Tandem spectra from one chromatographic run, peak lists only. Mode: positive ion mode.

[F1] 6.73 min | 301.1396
[109.1038, 117]
[111.1150, 148]
[133.9089, 155]
[139.1083, 125]
[150.0772, 155]
[204.1498, 148]
[246.0757, 151]
[247.2479, 136]
[252.1005, 121]
[263.1339, 117]
[265.2513, 106]
[276.2629, 159]
[288.1925, 182]
[301.1408, 1000]

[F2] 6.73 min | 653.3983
[213.1595, 269]
[255.1084, 341]
[341.2245, 221]
[449.2798, 284]
[496.7068, 284]
[649.4738, 596]
[649.8694, 312]
[650.2805, 317]
[650.4436, 409]
[650.8628, 274]
[651.3797, 423]
[651.4233, 466]
[651.8853, 327]
[653.4050, 1000]

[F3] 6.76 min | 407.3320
[183.1198, 670]
[192.1322, 340]
[235.1260, 404]
[239.1511, 1000]
[297.1714, 522]
[308.1963, 458]
[339.1578, 394]
[341.2760, 532]
[349.1490, 404]
[352.7001, 468]
[361.1399, 522]
[385.6862, 319]
[389.2671, 511]
[405.3334, 351]

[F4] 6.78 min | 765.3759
[156.9572, 398]
[261.1393, 422]
[263.1954, 383]
[274.1565, 320]
[283.0216, 734]
[391.2134, 336]
[421.2385, 383]
[531.2620, 336]
[551.2136, 305]
[598.6745, 344]
[623.8481, 320]
[703.1547, 414]
[762.3809, 312]
[765.3685, 1000]

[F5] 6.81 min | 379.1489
[163.0775, 97]
[175.0341, 119]
[201.0111, 124]
[224.9326, 112]
[239.2272, 95]
[245.0652, 95]
[253.1635, 119]
[295.1984, 109]
[320.0840, 124]
[341.2150, 107]
[347.1955, 140]
[358.1882, 147]
[369.7271, 178]
[379.1520, 1000]

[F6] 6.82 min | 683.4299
[111.0395, 130]
[155.0727, 133]
[312.1783, 128]
[331.1617, 125]
[525.7070, 125]
[597.3386, 192]
[611.3338, 169]
[619.3044, 125]
[620.2983, 133]
[677.4067, 125]
[680.3132, 164]
[680.3678, 128]
[681.4447, 258]
[683.4373, 1000]

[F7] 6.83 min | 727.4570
[93.0657, 257]
[95.0849, 257]
[135.1185, 238]
[157.0868, 243]
[178.0912, 248]
[227.1078, 262]
[229.0767, 257]
[242.1327, 311]
[400.2203, 272]
[539.3525, 330]
[663.3312, 636]
[664.3296, 335]
[709.4647, 243]
[727.4535, 1000]

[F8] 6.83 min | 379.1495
[133.0810, 117]
[152.0636, 133]
[156.2000, 103]
[227.0598, 111]
[236.1892, 111]
[307.2535, 122]
[317.2025, 139]
[343.2348, 144]
[351.1786, 161]
[358.1729, 169]
[363.2913, 139]
[377.2457, 239]
[377.3356, 125]
[379.1509, 1000]

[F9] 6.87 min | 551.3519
[141.0507, 58]
[156.0336, 62]
[156.0784, 62]
[188.0711, 79]
[271.1431, 58]
[276.1608, 63]
[377.2203, 59]
[466.2584, 126]
[509.0214, 78]
[542.4130, 63]
[547.4401, 68]
[549.3146, 137]
[549.3497, 112]
[551.3576, 1000]

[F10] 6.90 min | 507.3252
[119.0851, 99]
[193.8189, 97]
[210.1255, 115]
[248.1848, 93]
[260.9400, 109]
[294.2248, 109]
[312.0098, 105]
[377.2200, 125]
[475.2473, 111]
[501.3223, 99]
[501.8218, 111]
[503.5931, 99]
[505.7438, 101]
[507.3298, 1000]

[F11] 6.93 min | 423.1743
[79.9947, 513]
[100.9485, 546]
[146.1004, 538]
[177.1099, 454]
[221.1332, 445]
[232.8609, 479]
[243.1404, 487]
[329.1853, 504]
[329.6947, 471]
[341.2026, 513]
[385.2213, 445]
[413.7880, 504]
[421.2749, 1000]
[423.1747, 966]

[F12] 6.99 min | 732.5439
[117.0909, 349]
[221.1419, 308]
[345.3030, 308]
[353.2033, 356]
[441.2625, 322]
[565.2218, 301]
[585.2849, 301]
[663.2722, 308]
[687.5775, 294]
[715.5268, 459]
[715.8942, 343]
[717.5300, 411]
[729.4523, 301]
[732.5413, 1000]

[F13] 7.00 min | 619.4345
[177.1205, 55]
[255.1371, 68]
[299.7744, 55]
[307.2850, 55]
[312.7202, 56]
[435.2251, 58]
[439.2454, 58]
[449.2420, 56]
[460.2174, 60]
[462.2393, 60]
[565.7235, 56]
[605.7321, 64]
[617.3081, 74]
[619.4385, 1000]

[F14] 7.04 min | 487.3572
[117.0888, 76]
[175.0842, 62]
[234.7449, 84]
[245.1247, 57]
[289.8203, 67]
[352.1757, 60]
[398.1372, 59]
[412.5018, 64]
[426.3398, 69]
[435.1757, 70]
[453.2928, 60]
[453.4963, 71]
[485.2719, 60]
[487.3612, 1000]

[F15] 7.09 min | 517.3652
[149.1376, 33]
[217.1944, 29]
[282.6947, 31]
[317.0467, 43]
[383.1769, 35]
[429.3242, 31]
[432.4517, 32]
[439.6501, 32]
[475.0834, 29]
[497.3415, 30]
[499.3676, 34]
[514.9971, 30]
[515.3613, 49]
[517.3701, 1000]

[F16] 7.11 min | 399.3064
[185.9452, 60]
[210.1194, 76]
[217.8932, 53]
[272.9517, 71]
[280.1938, 67]
[281.2469, 103]
[311.2889, 95]
[311.3246, 60]
[322.1706, 68]
[339.3522, 60]
[352.8668, 61]
[354.8249, 54]
[397.3023, 68]
[399.3056, 1000]

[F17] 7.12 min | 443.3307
[148.9943, 67]
[189.1643, 90]
[190.1675, 77]
[195.1373, 80]
[195.1790, 69]
[240.0685, 67]
[261.7637, 75]
[291.1058, 75]
[311.2052, 69]
[383.1783, 69]
[389.2672, 70]
[409.7614, 69]
[441.3086, 87]
[443.3343, 1000]

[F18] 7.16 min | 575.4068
[157.0919, 60]
[185.0100, 61]
[189.1671, 68]
[205.1636, 82]
[365.0502, 58]
[382.2309, 58]
[383.1777, 65]
[400.9935, 81]
[416.8302, 72]
[425.1405, 58]
[446.7483, 61]
[526.5063, 74]
[553.3138, 85]
[575.4138, 1000]

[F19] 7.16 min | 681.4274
[148.0846, 197]
[245.0591, 120]
[300.8852, 148]
[325.2004, 205]
[343.6703, 112]
[365.1245, 238]
[376.2372, 115]
[383.1867, 156]
[446.2562, 128]
[494.3175, 112]
[642.0293, 153]
[647.3558, 131]
[679.4169, 287]
[681.4356, 1000]

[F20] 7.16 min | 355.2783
[171.0754, 73]
[182.1190, 121]
[196.9375, 59]
[200.1311, 67]
[205.1208, 55]
[253.1795, 56]
[270.2620, 52]
[315.1960, 71]
[315.7157, 85]
[321.3209, 84]
[331.2988, 114]
[332.3092, 71]
[353.1739, 59]
[355.2811, 1000]

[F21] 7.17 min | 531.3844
[161.1844, 47]
[175.0710, 53]
[212.1496, 54]
[243.1218, 45]
[273.1359, 51]
[302.9983, 49]
[365.1833, 49]
[385.8857, 55]
[421.0751, 74]
[426.8206, 53]
[505.1888, 60]
[517.2853, 62]
[528.6046, 60]
[531.3853, 1000]

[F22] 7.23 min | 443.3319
[199.1699, 62]
[256.2353, 70]
[283.2573, 50]
[298.6901, 53]
[354.2291, 60]
[365.3622, 49]
[378.2606, 63]
[385.1667, 50]
[410.8742, 64]
[417.2408, 56]
[423.3204, 47]
[440.2858, 59]
[441.1908, 59]
[443.3339, 1000]

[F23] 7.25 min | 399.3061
[133.0856, 62]
[185.0776, 84]
[272.7609, 66]
[311.2963, 98]
[318.3237, 78]
[319.2654, 71]
[324.9881, 63]
[339.1467, 63]
[347.1139, 74]
[347.2362, 66]
[371.8311, 77]
[380.1672, 74]
[397.2505, 83]
[399.3062, 1000]

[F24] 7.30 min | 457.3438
[91.9917, 292]
[169.0637, 230]
[201.0449, 248]
[229.1702, 224]
[271.2018, 236]
[374.6920, 373]
[415.2426, 248]
[424.3691, 267]
[443.3302, 286]
[449.7610, 236]
[454.3354, 292]
[455.2882, 267]
[455.3267, 230]
[457.3412, 1000]

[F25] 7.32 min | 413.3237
[241.8072, 205]
[243.1802, 246]
[259.1772, 220]
[274.9474, 190]
[275.1917, 200]
[303.7290, 277]
[311.2923, 564]
[312.2922, 451]
[329.2062, 246]
[360.7043, 226]
[387.3014, 251]
[410.2763, 200]
[411.2967, 492]
[413.3229, 1000]

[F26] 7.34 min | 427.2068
[95.0654, 80]
[193.0959, 60]
[242.8420, 77]
[261.2191, 67]
[286.6904, 81]
[313.2477, 61]
[331.2932, 65]
[347.2467, 84]
[351.0401, 67]
[379.2280, 64]
[384.1157, 64]
[387.7637, 83]
[425.2138, 137]
[427.2061, 1000]

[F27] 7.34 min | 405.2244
[97.0766, 112]
[98.1069, 244]
[124.8966, 167]
[185.0773, 213]
[203.9191, 208]
[267.1521, 127]
[276.0640, 157]
[325.2731, 1000]
[326.2661, 284]
[327.2771, 127]
[337.2867, 188]
[402.3089, 310]
[403.3994, 147]
[405.2243, 300]

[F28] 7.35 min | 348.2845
[127.1466, 294]
[148.0770, 431]
[151.0930, 794]
[162.0367, 598]
[223.1684, 314]
[238.9621, 363]
[263.1431, 461]
[269.2349, 402]
[289.2539, 422]
[293.1292, 333]
[297.8025, 579]
[317.1913, 431]
[326.1906, 323]
[348.2875, 1000]

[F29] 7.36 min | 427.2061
[95.0830, 126]
[109.0020, 110]
[129.0526, 100]
[142.9372, 112]
[203.1785, 103]
[267.2243, 114]
[291.2246, 103]
[362.3438, 128]
[411.2935, 103]
[411.3228, 103]
[425.2087, 354]
[425.2471, 140]
[425.3424, 170]
[427.2083, 1000]

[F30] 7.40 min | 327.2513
[109.1010, 259]
[112.8633, 198]
[127.1082, 296]
[128.1161, 161]
[155.1026, 181]
[253.8990, 165]
[255.2359, 161]
[262.1021, 235]
[275.2684, 152]
[282.2868, 161]
[286.2499, 198]
[286.2735, 202]
[307.2655, 169]
[327.2527, 1000]

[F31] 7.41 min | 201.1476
[121.9672, 187]
[127.1133, 217]
[134.0196, 229]
[161.1012, 66]
[163.1285, 139]
[182.1704, 253]
[188.9893, 247]
[201.1470, 1000]

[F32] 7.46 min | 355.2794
[95.0771, 39]
[99.0576, 41]
[109.1059, 44]
[187.2010, 41]
[245.2240, 35]
[255.8496, 45]
[278.1451, 34]
[288.9126, 40]
[302.9114, 37]
[313.2975, 89]
[319.1657, 34]
[331.3051, 68]
[332.3095, 40]
[355.2823, 1000]

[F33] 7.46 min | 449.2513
[235.1136, 86]
[316.2248, 67]
[334.9263, 74]
[364.2555, 91]
[368.8434, 72]
[369.2948, 1000]
[370.3000, 182]
[371.1950, 87]
[371.2977, 70]
[431.3512, 65]
[433.7562, 82]
[444.2482, 69]
[447.3173, 81]
[449.2546, 194]

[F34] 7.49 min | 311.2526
[161.1287, 108]
[180.1503, 172]
[196.0919, 146]
[205.1891, 102]
[215.7565, 178]
[226.2299, 166]
[244.1967, 102]
[253.1730, 137]
[253.9209, 118]
[264.1519, 175]
[286.1620, 140]
[295.2291, 166]
[295.2633, 111]
[311.2536, 1000]

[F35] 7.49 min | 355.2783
[95.0810, 172]
[195.1010, 172]
[239.2333, 158]
[246.2319, 128]
[250.9894, 144]
[281.1173, 144]
[295.2702, 167]
[313.2947, 122]
[331.2891, 189]
[334.1874, 147]
[348.6656, 125]
[349.3237, 125]
[353.2543, 244]
[355.2797, 1000]

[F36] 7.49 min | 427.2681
[76.9726, 380]
[129.8792, 264]
[151.0980, 515]
[151.1178, 319]
[188.0408, 337]
[212.1727, 276]
[226.9538, 337]
[247.2260, 368]
[329.3080, 270]
[347.3159, 1000]
[348.3115, 405]
[396.9898, 264]
[425.2723, 276]
[425.3496, 264]

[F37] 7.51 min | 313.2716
[105.0364, 438]
[109.1099, 412]
[145.0915, 307]
[149.0621, 184]
[156.0954, 368]
[181.1598, 438]
[233.2191, 184]
[239.1838, 175]
[243.0439, 333]
[257.0989, 351]
[271.2179, 290]
[311.1520, 447]
[311.2554, 1000]
[311.2925, 281]

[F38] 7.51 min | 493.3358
[117.0886, 212]
[210.1254, 278]
[211.0954, 232]
[254.1402, 344]
[352.7392, 266]
[395.2239, 299]
[395.7175, 382]
[413.3227, 623]
[447.1515, 203]
[482.8493, 232]
[490.8040, 457]
[490.8536, 241]
[491.7992, 216]
[493.3358, 1000]

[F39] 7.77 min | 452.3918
[121.1135, 154]
[133.0879, 145]
[177.1125, 125]
[221.1398, 125]
[239.1422, 185]
[245.9228, 131]
[285.2794, 137]
[347.3141, 111]
[358.9683, 122]
[411.2492, 134]
[421.2628, 111]
[432.2737, 114]
[435.3704, 1000]
[436.3687, 208]

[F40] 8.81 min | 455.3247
[210.1147, 240]
[232.1271, 185]
[254.1395, 425]
[314.2404, 176]
[318.2000, 386]
[329.1872, 1000]
[329.6923, 284]
[337.1883, 198]
[402.2972, 179]
[413.2723, 275]
[414.2600, 208]
[444.3487, 450]
[444.8323, 403]
[455.3251, 882]

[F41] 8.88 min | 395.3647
[111.1121, 85]
[119.0807, 90]
[121.1004, 77]
[129.0685, 81]
[133.0978, 76]
[159.1191, 131]
[173.1303, 96]
[199.1615, 87]
[201.1693, 90]
[241.1986, 105]
[313.2697, 83]
[353.3195, 81]
[393.2081, 144]
[395.3660, 1000]

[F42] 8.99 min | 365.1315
[133.8698, 136]
[158.9634, 136]
[193.8659, 130]
[208.0903, 38]
[209.1309, 81]
[220.8351, 107]
[226.9540, 626]
[295.1164, 133]
[308.1160, 104]
[327.9731, 38]
[354.1578, 81]
[363.1856, 116]
[365.1363, 1000]

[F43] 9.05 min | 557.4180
[132.9941, 865]
[136.8176, 865]
[178.9878, 933]
[197.9810, 729]
[210.1082, 797]
[219.9342, 881]
[279.1990, 746]
[302.1401, 729]
[317.1748, 983]
[337.7523, 949]
[372.2772, 746]
[401.3050, 1000]
[555.3248, 746]
[555.4021, 797]

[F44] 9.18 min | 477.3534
[81.0180, 197]
[118.9939, 301]
[184.8884, 202]
[186.9400, 202]
[271.9203, 33]
[295.1372, 120]
[457.2339, 219]
[474.3138, 301]
[474.3943, 44]
[475.2529, 153]
[475.3286, 290]
[475.3833, 355]
[475.4180, 93]
[477.3557, 1000]

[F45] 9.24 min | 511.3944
[226.9501, 88]
[235.2357, 62]
[240.0374, 70]
[242.9137, 86]
[309.0038, 104]
[337.0897, 94]
[374.8960, 66]
[436.0764, 84]
[437.1577, 96]
[441.3374, 76]
[465.9564, 102]
[471.3379, 78]
[508.3560, 114]
[511.3948, 1000]

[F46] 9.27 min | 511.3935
[128.9531, 111]
[225.8049, 103]
[271.1492, 108]
[293.2148, 136]
[329.0804, 106]
[337.1154, 95]
[372.4607, 118]
[417.7080, 133]
[438.1447, 123]
[441.2838, 131]
[443.3301, 98]
[469.3740, 101]
[509.3304, 118]
[511.3916, 1000]

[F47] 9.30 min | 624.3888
[133.1731, 242]
[283.2676, 234]
[430.9222, 260]
[588.8108, 216]
[590.3994, 1000]
[590.8995, 459]
[591.3894, 203]
[603.7897, 247]
[621.3994, 273]
[621.7363, 251]
[621.9286, 273]
[622.0604, 212]
[622.4974, 203]
[622.7606, 234]

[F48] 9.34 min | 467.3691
[149.0917, 63]
[171.1225, 83]
[249.0261, 86]
[253.8770, 64]
[283.8710, 59]
[315.3025, 58]
[347.1479, 64]
[400.2810, 59]
[429.3731, 158]
[430.3858, 54]
[444.3752, 81]
[460.4189, 54]
[465.3820, 63]
[467.3708, 1000]

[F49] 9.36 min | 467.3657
[140.0634, 169]
[159.1143, 156]
[171.1147, 152]
[236.2816, 165]
[273.9725, 165]
[413.8050, 193]
[429.3713, 337]
[430.3763, 177]
[433.0157, 189]
[446.3621, 148]
[452.3913, 123]
[465.2849, 280]
[465.8632, 123]
[467.3713, 1000]

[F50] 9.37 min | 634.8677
[109.1061, 284]
[158.9619, 345]
[195.0570, 305]
[226.9510, 767]
[227.9551, 264]
[362.9215, 477]
[430.9159, 513]
[498.8996, 1000]
[500.8929, 264]
[566.8815, 365]
[598.8970, 284]
[631.4109, 264]
[631.4437, 498]
[632.4639, 300]

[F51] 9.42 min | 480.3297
[121.9825, 150]
[272.2815, 38]
[307.8193, 86]
[311.9315, 102]
[329.1783, 57]
[345.2256, 73]
[347.0030, 118]
[409.3427, 80]
[438.3536, 80]
[439.3459, 109]
[441.3047, 96]
[470.3238, 105]
[477.3504, 156]
[480.3332, 1000]

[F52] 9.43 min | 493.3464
[153.1950, 59]
[249.7804, 49]
[292.9087, 53]
[315.9176, 52]
[327.2526, 90]
[349.2289, 141]
[350.2412, 91]
[381.3018, 49]
[403.1010, 61]
[425.1696, 52]
[458.3157, 64]
[490.2965, 68]
[491.3716, 76]
[493.3497, 1000]

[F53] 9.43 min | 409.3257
[204.1757, 121]
[218.1873, 155]
[247.1451, 128]
[250.1895, 113]
[258.0643, 121]
[267.1595, 193]
[286.0682, 140]
[316.1511, 158]
[373.2300, 166]
[382.7840, 98]
[393.9823, 128]
[407.1994, 143]
[409.3270, 1000]

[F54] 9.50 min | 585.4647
[201.0956, 123]
[226.9498, 129]
[242.9292, 222]
[310.9030, 158]
[319.3435, 137]
[379.9139, 178]
[395.2783, 146]
[447.9222, 132]
[582.4391, 129]
[582.9033, 158]
[583.4617, 126]
[583.8696, 135]
[583.9225, 132]
[585.4670, 1000]

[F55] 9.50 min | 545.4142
[105.0691, 431]
[246.0069, 461]
[280.9337, 441]
[338.1064, 402]
[353.9103, 579]
[365.8869, 510]
[480.3483, 412]
[481.3681, 392]
[489.2912, 402]
[489.5554, 520]
[542.4213, 441]
[543.3923, 579]
[543.4648, 392]
[545.4196, 1000]

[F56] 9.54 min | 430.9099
[99.0535, 155]
[158.9655, 126]
[186.0208, 155]
[226.9506, 1000]
[227.1135, 120]
[228.9559, 114]
[295.9438, 120]
[362.9532, 104]
[363.9284, 117]
[414.2245, 114]
[428.3176, 117]
[428.3886, 123]
[429.2738, 142]
[429.3209, 347]

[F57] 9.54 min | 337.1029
[97.9493, 229]
[133.0555, 159]
[205.1973, 159]
[229.9447, 145]
[283.2801, 128]
[296.2953, 225]
[297.3287, 141]
[299.1711, 84]
[303.2991, 159]
[312.9343, 123]
[321.3201, 137]
[335.1881, 145]
[335.2173, 132]
[337.1030, 1000]

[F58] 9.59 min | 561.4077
[218.9224, 178]
[226.9611, 157]
[267.1817, 225]
[354.9032, 148]
[362.9347, 165]
[472.3755, 208]
[475.3650, 148]
[475.6731, 144]
[557.9341, 208]
[559.3266, 242]
[559.4631, 199]
[559.5008, 233]
[559.8633, 144]
[561.4113, 1000]

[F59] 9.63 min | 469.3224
[216.9247, 127]
[226.9470, 183]
[323.3255, 188]
[332.9299, 188]
[351.1304, 127]
[389.0984, 198]
[401.1769, 142]
[411.3140, 188]
[422.3667, 137]
[452.4455, 127]
[466.1674, 142]
[466.3694, 122]
[467.3704, 1000]
[469.3221, 523]

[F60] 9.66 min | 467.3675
[226.9521, 137]
[235.9937, 245]
[325.2683, 146]
[333.0680, 61]
[411.8310, 151]
[416.8547, 137]
[465.3042, 203]
[467.3689, 1000]

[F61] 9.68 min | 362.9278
[90.9735, 90]
[156.0936, 93]
[158.9572, 128]
[162.9967, 104]
[226.9527, 1000]
[227.9491, 96]
[238.0811, 117]
[294.3007, 112]
[294.9382, 192]
[295.9488, 98]
[321.0900, 120]
[342.1823, 112]
[360.3352, 96]
[361.1534, 90]

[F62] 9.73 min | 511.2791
[142.9378, 900]
[144.9336, 667]
[174.9420, 317]
[226.9569, 733]
[307.9135, 1000]
[308.8642, 517]
[314.1474, 100]
[402.0784, 400]
[470.3495, 433]
[491.5176, 500]
[508.5541, 583]
[509.3858, 650]

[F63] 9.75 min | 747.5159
[667.6833, 176]
[678.1798, 182]
[711.1208, 215]
[713.4899, 205]
[713.9685, 173]
[722.1285, 169]
[732.6981, 189]
[743.5225, 260]
[744.6148, 173]
[744.8431, 397]
[745.1725, 316]
[745.5128, 401]
[745.6960, 173]
[747.5204, 1000]

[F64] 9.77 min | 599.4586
[183.2253, 163]
[226.9633, 133]
[227.7659, 130]
[319.1881, 144]
[367.8552, 133]
[411.3598, 1000]
[412.3663, 449]
[476.9823, 127]
[580.7161, 180]
[581.1191, 127]
[596.0685, 141]
[596.3926, 130]
[596.9353, 205]
[597.4702, 199]

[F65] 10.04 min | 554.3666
[265.1609, 530]
[315.1466, 518]
[457.9575, 542]
[488.8121, 699]
[507.8587, 542]
[521.3721, 639]
[529.6578, 506]
[550.6280, 494]
[551.6301, 879]
[551.6812, 626]
[551.8868, 542]
[552.0973, 603]
[552.3568, 530]
[554.3684, 1000]

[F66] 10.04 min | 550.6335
[140.9715, 927]
[188.1392, 945]
[226.9521, 800]
[249.3117, 746]
[262.9340, 636]
[298.3359, 727]
[313.3296, 691]
[355.6765, 945]
[509.3984, 709]
[515.4898, 746]
[527.6854, 1000]
[547.5889, 673]
[548.2272, 763]
[549.1270, 636]

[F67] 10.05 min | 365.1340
[158.9637, 88]
[159.9648, 92]
[169.8671, 69]
[181.9261, 69]
[187.1469, 69]
[226.9436, 77]
[227.9549, 81]
[228.0510, 73]
[252.8789, 81]
[345.2063, 106]
[363.1755, 96]
[363.2275, 81]
[363.2806, 75]
[365.1371, 1000]

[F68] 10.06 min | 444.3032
[171.0937, 510]
[226.9553, 1000]
[260.8985, 765]
[277.2766, 647]
[306.8878, 804]
[310.9247, 843]
[318.6901, 765]
[378.2222, 745]
[378.9055, 980]
[379.0859, 667]
[430.1375, 706]
[441.2881, 686]
[442.3044, 784]

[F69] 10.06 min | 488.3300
[152.0958, 321]
[226.9553, 642]
[243.1531, 1000]
[256.2036, 792]
[306.1909, 490]
[341.3280, 509]
[356.3490, 906]
[377.2319, 113]
[430.9057, 453]
[449.3438, 698]
[485.4212, 623]
[486.3162, 849]
[486.3557, 585]

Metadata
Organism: Homo sapiens
Acquired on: maXis
Run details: material: skin swab; method: electrospray ionization (positive), C18 reverse phase, maXis Impact; extract: ethanol-water (1:1); clinical group: healthy
Dataset: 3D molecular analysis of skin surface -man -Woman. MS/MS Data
